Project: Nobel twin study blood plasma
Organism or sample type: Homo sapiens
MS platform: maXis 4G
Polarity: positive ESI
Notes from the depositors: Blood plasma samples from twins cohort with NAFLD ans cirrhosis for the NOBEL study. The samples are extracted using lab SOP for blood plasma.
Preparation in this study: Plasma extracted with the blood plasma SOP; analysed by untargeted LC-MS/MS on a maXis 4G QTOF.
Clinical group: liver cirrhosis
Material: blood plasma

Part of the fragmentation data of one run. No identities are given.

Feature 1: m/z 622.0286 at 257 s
strong (>30%): 622.028
medium (5-30%): 475.991 540.007 619.284
weak (<5%): 204.969 226.916 227.925 248.916 249.896 287.946 290.927 299.132 331.960 413.981 455.987 477.993 551.044 559.016

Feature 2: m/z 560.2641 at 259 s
strong (>30%): 560.262
medium (5-30%): 184.073 376.139 518.530 525.254 558.237
weak (<5%): 123.081 153.095 189.101 223.103 274.091 318.928 387.209 481.275 506.613 514.708 526.009 557.166

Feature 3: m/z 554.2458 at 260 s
strong (>30%): 554.244
medium (5-30%): 79.023 182.879 195.097 238.960 242.082 252.031 304.977 355.026 367.081 427.237 443.145 498.482 500.203 506.242 536.224 536.486 537.203

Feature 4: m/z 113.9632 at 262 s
strong (>30%): 113.962
weak (<5%): 108.956

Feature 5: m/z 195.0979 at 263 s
strong (>30%): 135.045 195.095
medium (5-30%): 78.998 125.991 132.968 135.115 137.036 171.857 173.984 175.061 177.101 177.959

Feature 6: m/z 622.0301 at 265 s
strong (>30%): 622.031
medium (5-30%): 309.257 337.256 355.263 448.306 449.305 477.992 540.008
weak (<5%): 227.923 254.924 289.944 325.122 338.266 351.958 413.977 430.295 475.992 561.263

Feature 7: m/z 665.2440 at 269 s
strong (>30%): 188.069 233.091 315.097 315.136 333.108
medium (5-30%): 174.100 187.085 189.080 203.082 207.114 215.064 269.092 316.141 334.106 438.016 443.143 631.256 648.252

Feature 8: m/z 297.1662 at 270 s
strong (>30%): 297.167
medium (5-30%): 91.052 94.068 165.093 167.105 174.102 181.053 189.127 207.082 211.915 223.062 235.068 247.158 249.098 257.161 271.081 280.232 295.218

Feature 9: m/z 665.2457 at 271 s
strong (>30%): 188.070 231.078 232.087 307.059 315.135 333.111 591.111
medium (5-30%): 160.031 175.144 181.085 205.097 212.104 315.102 334.105 358.984 450.214 511.221 554.092

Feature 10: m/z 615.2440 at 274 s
strong (>30%): 227.117 582.249 583.245 613.311
medium (5-30%): 189.099 211.083 241.132 251.116 255.106 274.934 299.138 314.150 367.192 450.204 480.029 536.251 584.237 615.237

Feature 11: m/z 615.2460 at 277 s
strong (>30%): 537.244 582.250
medium (5-30%): 121.098 124.121 237.101 240.132 252.131 253.139 286.121 291.131 299.144 352.979 373.103 502.135 508.236 567.298 583.246 613.282

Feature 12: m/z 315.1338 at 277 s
strong (>30%): 315.134
medium (5-30%): 269.132
weak (<5%): 96.046 115.043 136.076 161.073 174.097 197.916 214.101 228.120 237.103 238.093 240.127 243.125 270.126 281.071 282.131 300.289

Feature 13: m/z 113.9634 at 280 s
strong (>30%): 113.964
medium (5-30%): 97.065
weak (<5%): 100.938

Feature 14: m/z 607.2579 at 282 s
strong (>30%): 303.168 307.103 323.133 607.251
medium (5-30%): 180.099 201.106 217.180 283.194 287.136 298.029 306.066 309.122 355.096 397.121 546.230 568.234 585.274 591.326

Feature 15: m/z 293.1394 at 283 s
strong (>30%): 227.112 279.138 285.126 293.136
medium (5-30%): 83.084 115.069 161.133 168.078 180.082 186.093 187.090 211.083 226.106 245.238 252.089 253.084 267.911 291.154

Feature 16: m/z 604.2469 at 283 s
strong (>30%): 113.023 242.190 246.931 271.113 285.124 299.137 300.147 323.126 325.085 340.234 466.179 470.260 487.074 586.256 590.237 601.270 602.269 604.240

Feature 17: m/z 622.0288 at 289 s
strong (>30%): 622.027
medium (5-30%): 414.299 540.006
weak (<5%): 204.971 227.927 229.919 245.938 267.941 269.937 274.932 329.955 331.957 351.957 413.976 415.304 432.309 477.994 541.001

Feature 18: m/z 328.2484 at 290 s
strong (>30%): 328.251
medium (5-30%): 84.980 85.027 99.040 149.058 270.182
weak (<5%): 86.030 144.069 149.116 149.138 151.076 193.048 209.084 251.944 269.172 287.004 303.188 311.217

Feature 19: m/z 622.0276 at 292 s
strong (>30%): 622.032
medium (5-30%): 76.038 158.082 255.209 267.941 339.267 414.300 432.311 450.326 540.007
weak (<5%): 149.136 268.927 321.256 322.256 413.980 433.319 541.013 558.013

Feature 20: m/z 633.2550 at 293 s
strong (>30%): 299.140
medium (5-30%): 161.067 190.087 237.102 239.118 240.132 255.114 262.877 299.103 309.124 331.090 336.123 375.959 512.223 599.302 601.532 615.263 633.260

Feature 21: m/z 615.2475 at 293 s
strong (>30%): 582.247 583.243
medium (5-30%): 158.082 161.134 184.068 203.061 212.921 239.083 300.133 332.943 357.295 365.300 370.254 433.162 451.221 460.186 478.176 480.222

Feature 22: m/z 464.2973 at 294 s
strong (>30%): 145.104 159.118 335.237 337.254 410.270 412.280 428.281 430.295 444.241 448.307
medium (5-30%): 133.103 136.119 169.100 201.163 213.167 223.151 227.143 411.276

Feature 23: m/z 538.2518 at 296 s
strong (>30%): 502.228 538.251
medium (5-30%): 179.107 204.968 317.231 386.477 431.506 502.524 503.236 507.507 520.248 522.236
weak (<5%): 205.101 297.265 393.993 423.519 431.114 498.499

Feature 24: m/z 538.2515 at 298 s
strong (>30%): 502.233 507.498 538.256
medium (5-30%): 96.920 160.042 237.157 344.182 363.247 380.665 431.657 434.932 438.776 498.486 498.839 509.979 520.243 521.233 536.255

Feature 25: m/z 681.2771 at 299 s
strong (>30%): 299.140 429.167
medium (5-30%): 225.100 271.146 285.121 300.143 369.146 411.158 430.166 649.256 681.271
weak (<5%): 213.100 224.099 239.119 271.120 301.140 329.146 342.119

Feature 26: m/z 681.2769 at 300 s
strong (>30%): 285.126 299.138 300.148 429.164 430.172
medium (5-30%): 211.124 212.133 224.106 225.106 241.133 271.140 337.143 351.140 411.157 518.941 531.227 672.786 678.667

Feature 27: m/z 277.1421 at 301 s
strong (>30%): 135.114 141.073 147.114 173.052 177.033 190.099 201.044 206.024 219.062 221.113 239.070 242.043
medium (5-30%): 192.154 201.206

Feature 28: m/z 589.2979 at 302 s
strong (>30%): 413.268
medium (5-30%): 80.949 120.080 145.099 149.138 216.184 221.059 268.114 275.132 285.156 286.121 301.156 381.302 404.203 414.271 420.989 528.173 539.355

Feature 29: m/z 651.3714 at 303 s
strong (>30%): 86.095 299.133 475.338 538.249 598.244 649.230 651.363
medium (5-30%): 229.969 233.101 476.340 516.600 520.217 544.263 560.244 591.385 596.211 624.690 649.334

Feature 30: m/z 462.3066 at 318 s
strong (>30%): 226.254 268.265 286.275 287.278
medium (5-30%): 83.086 226.214 233.230 269.269 270.278 445.299
weak (<5%): 157.123 163.154 165.167 211.149 268.005 288.283 293.125 403.161

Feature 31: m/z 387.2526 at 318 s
strong (>30%): 369.246 387.255
medium (5-30%): 85.029 146.104 159.114 186.919 189.017 245.158 247.070 252.191 257.227 263.085 319.202 333.190 333.225 351.237 370.244 372.256

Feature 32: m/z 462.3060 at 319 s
strong (>30%): 268.265 286.274
medium (5-30%): 226.252 269.268 287.275 444.294 446.256
weak (<5%): 141.015 163.147 165.161 189.159 212.216 227.258 228.164 285.188 288.270 428.263 445.311

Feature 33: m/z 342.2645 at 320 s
strong (>30%): 85.027 240.234 342.266
medium (5-30%): 283.189
weak (<5%): 83.086 95.075 97.100 107.087 157.048 178.114 181.159 189.162 219.023 236.097 241.240 287.160 301.081 313.066

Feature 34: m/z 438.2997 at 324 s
strong (>30%): 438.300
medium (5-30%): 171.121 216.072 277.215 415.203
weak (<5%): 99.043 129.056 145.051 147.017 196.059 217.966 224.079 233.094 264.928 299.137 381.118 416.212 436.200

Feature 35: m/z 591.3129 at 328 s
strong (>30%): 180.104 301.154 415.285 591.318
medium (5-30%): 133.090 159.122 255.117 305.188 330.197 337.087 416.296 429.233 434.300 453.481 470.264 472.274 504.796 551.698

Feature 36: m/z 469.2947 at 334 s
strong (>30%): 414.302 415.302 432.311
medium (5-30%): 175.153 201.163 203.176 215.178 339.272 377.204 397.269 433.314 444.285 450.315 451.280 452.243 453.244 454.292 460.786

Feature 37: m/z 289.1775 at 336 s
strong (>30%): 289.178
medium (5-30%): 99.988 118.919 131.993 190.987 197.087 201.167 206.932 209.178 223.114 229.194 240.073 242.909 245.189 261.040 266.038 267.077 276.165

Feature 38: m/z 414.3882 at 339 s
strong (>30%): 414.389
medium (5-30%): 135.147 147.147 211.194 215.226 321.328 339.339
weak (<5%): 76.055 119.111 133.128 149.164 158.115 159.150 161.165 175.185 187.187 201.208 229.207

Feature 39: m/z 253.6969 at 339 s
strong (>30%): 93.091 99.100 107.107 121.126 148.127 154.077 156.030 161.165 163.062 170.061 177.198 179.181 194.132 205.162 210.165 211.163 231.188 245.174

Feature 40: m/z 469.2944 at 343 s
strong (>30%): 165.026 175.097 190.872 221.057 267.128 323.176 331.078 339.203 339.272 343.019 349.243 408.261 432.312 435.252 452.249 454.294 466.328 469.300

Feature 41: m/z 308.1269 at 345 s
strong (>30%): 308.128
medium (5-30%): 215.163 235.131 254.068 259.862
weak (<5%): 104.931 126.088 151.124 177.888 215.057 229.015 263.970 266.999 270.164 289.087 289.250 293.186

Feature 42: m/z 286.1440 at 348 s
strong (>30%): 201.055 286.146
medium (5-30%): 112.079 135.043 143.048 159.047 171.041 173.061 202.064
weak (<5%): 95.082 110.065 111.112 115.055 131.046 143.104 172.051 182.169 270.204

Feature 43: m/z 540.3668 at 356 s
strong (>30%): 184.074 540.369
medium (5-30%): 104.106 522.359
weak (<5%): 86.096 124.999 142.939 259.116 339.292 431.039 451.948 458.273 459.364 498.494 499.003 507.510 507.995 514.029

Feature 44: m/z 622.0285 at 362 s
strong (>30%): 622.028
medium (5-30%): 225.914 269.936 289.949 336.948 540.009
weak (<5%): 125.990 167.936 186.957 232.986 247.929 249.935 250.917 290.929 292.923 309.953 331.954 413.969

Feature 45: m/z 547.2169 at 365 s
strong (>30%): 115.961 173.072 228.088 257.097 295.108 306.125 529.219
medium (5-30%): 143.066 162.091 213.102 278.088 279.111 299.108 349.116 373.076 425.145 513.184 530.209

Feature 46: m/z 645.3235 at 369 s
strong (>30%): 469.293 645.330
medium (5-30%): 109.103 179.070 201.163 205.095 236.043 298.992 333.115 412.307 425.664 451.286 452.292 470.294 487.298 511.291 512.311 579.652

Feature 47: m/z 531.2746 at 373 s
strong (>30%): 119.085
medium (5-30%): 118.087 120.087 133.064 263.129 307.124 397.202 531.276
weak (<5%): 111.042 113.061 117.071 129.057 235.147 308.124 411.174 411.202 412.198 415.213

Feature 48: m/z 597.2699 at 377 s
strong (>30%): 418.180 597.267
medium (5-30%): 117.073 135.003 240.175 243.219 251.123 272.130 288.117 297.125 307.188 311.135 312.134 374.121 377.171 387.152 419.178 523.234

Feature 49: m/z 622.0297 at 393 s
strong (>30%): 622.032
medium (5-30%): 225.933 245.941 267.944 274.932 289.937 393.977 475.996 477.982 540.003
weak (<5%): 186.963 206.970 247.935 248.915 290.926 455.991 475.974 533.296

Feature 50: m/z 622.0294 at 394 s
strong (>30%): 622.030
medium (5-30%): 245.935 540.004
weak (<5%): 125.988 228.918 232.923 266.999 268.923 274.932 287.952 290.926 334.949 351.961 393.969 413.976 475.993 477.996 558.034

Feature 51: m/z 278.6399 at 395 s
strong (>30%): 86.093 95.083 112.991 123.115 124.998 135.921 136.930 139.032 162.943 166.064 167.048 172.953 184.075 185.076 198.968 237.077 240.090 249.097

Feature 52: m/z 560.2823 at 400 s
strong (>30%): 153.999 178.000 332.266 485.245 486.252 560.285
medium (5-30%): 122.028 131.993 162.033 184.074 197.030 223.019 239.088 298.052 300.198 351.340 507.500 518.335

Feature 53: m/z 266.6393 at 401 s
strong (>30%): 104.105 112.992 131.002 136.930 167.046 184.071 240.102
medium (5-30%): 83.087 86.095 105.110 122.912 162.948 180.956 190.162 192.957 216.977 243.033 243.223

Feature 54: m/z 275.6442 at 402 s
strong (>30%): 86.095 104.108 123.114 170.914 219.203 231.930 233.119 240.100 256.006
medium (5-30%): 105.067 137.134 154.016 172.951 177.041 184.073 192.954 235.104 241.099

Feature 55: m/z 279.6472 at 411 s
strong (>30%): 125.000 184.073 240.101
medium (5-30%): 86.100 95.084 104.107 112.992 118.920 131.002 136.931 154.942 162.946 181.023 185.076 239.096 240.030 240.066 241.100

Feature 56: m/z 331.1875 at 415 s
strong (>30%): 331.190
medium (5-30%): 94.074 105.068 121.102 130.998 137.131 157.016 160.079 172.954 237.987 241.202 272.176 276.164 280.150 287.165 298.985 308.049 314.165

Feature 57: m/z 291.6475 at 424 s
strong (>30%): 86.097 104.106 112.991 136.931 180.957 184.073
medium (5-30%): 118.919 124.998 139.030 154.941 162.946 181.029 192.958 198.967 216.976 228.978 240.100 249.194

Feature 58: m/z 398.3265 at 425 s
strong (>30%): 85.028 398.329
weak (<5%): 117.069 144.103 175.100 218.036 255.137 268.124 298.186 301.144 309.131 336.199 339.246 352.170 365.222 379.107 379.317 380.329

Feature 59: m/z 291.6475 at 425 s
strong (>30%): 104.104 154.945 184.072 254.994 272.148
medium (5-30%): 112.990 131.090 133.015 134.078 135.118 158.036 175.030 180.960 217.059 236.121 249.119 267.127 270.149

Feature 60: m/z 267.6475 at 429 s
strong (>30%): 184.072 240.100
medium (5-30%): 86.094 95.089 98.984 117.983 118.923 123.118 125.001 131.007 136.928 155.046 158.036 192.957 224.216 228.976 241.107 249.135
